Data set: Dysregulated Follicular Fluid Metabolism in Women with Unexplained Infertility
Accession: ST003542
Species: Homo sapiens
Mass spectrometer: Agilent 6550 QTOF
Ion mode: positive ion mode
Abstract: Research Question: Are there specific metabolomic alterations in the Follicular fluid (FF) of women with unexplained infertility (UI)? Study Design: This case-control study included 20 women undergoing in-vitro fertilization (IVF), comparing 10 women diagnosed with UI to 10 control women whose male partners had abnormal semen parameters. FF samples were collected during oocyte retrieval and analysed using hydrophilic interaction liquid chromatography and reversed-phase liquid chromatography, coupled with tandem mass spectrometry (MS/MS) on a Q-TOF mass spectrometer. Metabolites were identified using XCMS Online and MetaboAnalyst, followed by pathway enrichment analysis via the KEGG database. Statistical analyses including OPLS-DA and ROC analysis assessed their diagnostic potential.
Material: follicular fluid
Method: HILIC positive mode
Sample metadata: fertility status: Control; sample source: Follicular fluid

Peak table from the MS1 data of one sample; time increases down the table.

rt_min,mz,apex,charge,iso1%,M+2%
6.13,127.104,4.1e3,-,-,-
6.13,926.952,3.9e3,2,98,-
6.13,215.147,3.8e3,-,-,-
6.13,473.261,3.1e3,-,-,-
6.19,382.862,9.0e3,-,-,-
6.19,630.065,8.0e3,-,-,-
6.19,429.118,7.0e3,-,-,-
6.19,674.029,6.6e3,-,-,-
6.19,400.141,5.0e3,-,-,-
6.19,142.946,4.5e3,-,-,-
6.19,502.820,4.0e3,-,-,-
6.19,622.777,3.9e3,-,-,-
6.19,245.158,3.8e3,-,-,-
6.19,202.116,3.7e3,-,-,-
6.19,202.178,3.6e3,-,-,-
6.19,216.132,3.5e3,-,-,-
6.19,254.140,3.4e3,-,-,-
6.19,426.987,3.3e3,-,-,-
6.19,476.305,2.9e3,-,-,-
6.24,130.085,9.1e3,-,-,-
6.24,652.047,9.0e3,-,-,-
6.24,332.161,8.6e3,-,-,-
6.24,680.366,7.7e3,-,-,-
6.24,248.147,7.7e3,-,-,-
6.24,481.164,7.4e3,-,-,-
6.24,443.208,7.0e3,-,-,-
6.24,793.986,3.9e3,-,-,-
6.29,487.172,9.5e3,-,-,-
6.29,562.303,7.9e3,-,-,-
6.29,641.293,7.1e3,-,-,-
6.29,291.135,6.8e3,-,-,-
6.29,146.117,6.3e3,-,-,-
6.29,346.175,4.5e3,-,-,-
6.29,404.844,4.4e3,-,-,-
6.35,521.304,9.1e3,-,-,-
6.35,506.266,9.0e3,-,-,-
6.35,406.243,8.9e3,-,-,-
6.35,425.293,8.6e3,-,-,-
6.35,490.229,8.6e3,-,-,-
6.35,201.169,8.6e3,-,-,-
6.35,370.252,8.6e3,-,-,-
6.35,477.280,8.5e3,-,-,-
6.35,284.208,8.5e3,-,-,-
6.35,562.331,8.0e3,-,-,-
6.35,183.159,8.0e3,-,-,-
6.35,474.234,7.9e3,-,-,-
6.35,353.224,7.9e3,-,-,-
6.35,305.112,7.9e3,-,-,-
6.35,388.261,7.8e3,-,-,-
6.35,272.206,7.7e3,-,-,-
6.35,481.277,7.7e3,-,-,-
6.35,256.120,7.7e3,-,-,-
6.35,258.189,7.5e3,-,-,-
6.35,344.169,7.4e3,-,-,-
6.35,561.303,7.4e3,-,-,-
6.35,403.197,7.3e3,-,-,-
6.35,282.189,7.2e3,-,-,-
6.35,567.316,7.2e3,-,-,-
6.35,158.126,7.2e3,-,-,-
6.35,335.175,7.2e3,-,-,-
6.35,378.220,7.0e3,-,-,-
6.35,446.240,7.0e3,-,-,-
6.35,343.242,6.9e3,-,-,-
6.35,431.189,6.7e3,-,-,-
6.35,576.312,6.7e3,-,-,-
6.35,301.232,6.7e3,-,-,-
6.35,518.275,6.5e3,-,-,-
6.35,295.220,6.3e3,-,-,-
6.35,483.289,6.2e3,-,-,-
6.35,620.339,6.1e3,-,-,-
6.35,396.267,6.1e3,-,-,-
6.35,329.227,6.1e3,-,-,-
6.35,170.127,6.0e3,-,-,-
6.35,398.284,6.0e3,-,-,-
6.35,234.075,5.8e3,-,-,-
6.35,158.162,5.7e3,-,-,-
6.35,188.137,5.6e3,-,-,-
6.35,531.285,5.6e3,-,-,-
6.35,366.257,5.5e3,-,-,-
6.35,355.248,5.4e3,-,-,-
6.35,142.132,5.4e3,-,-,-
6.35,274.185,5.1e3,-,-,-
6.35,288.200,5.1e3,-,-,-
6.35,181.143,5.1e3,-,-,-
6.35,517.275,5.0e3,-,-,-
6.35,241.158,5.0e3,-,-,-
6.35,455.304,5.0e3,-,-,-
6.35,261.126,5.0e3,-,-,-
6.35,225.168,4.9e3,-,-,-
6.35,141.101,4.7e3,-,-,-
6.35,238.109,4.7e3,-,-,-
6.35,295.165,4.6e3,-,-,-
6.35,398.244,4.6e3,-,-,-
6.35,215.184,4.6e3,-,-,-
6.35,323.214,4.6e3,-,-,-
6.35,637.349,4.5e3,-,-,-
6.35,337.229,4.2e3,-,-,-
6.35,300.202,4.2e3,-,-,-
6.35,284.168,4.1e3,-,-,-
6.35,100.111,4.1e3,-,-,-
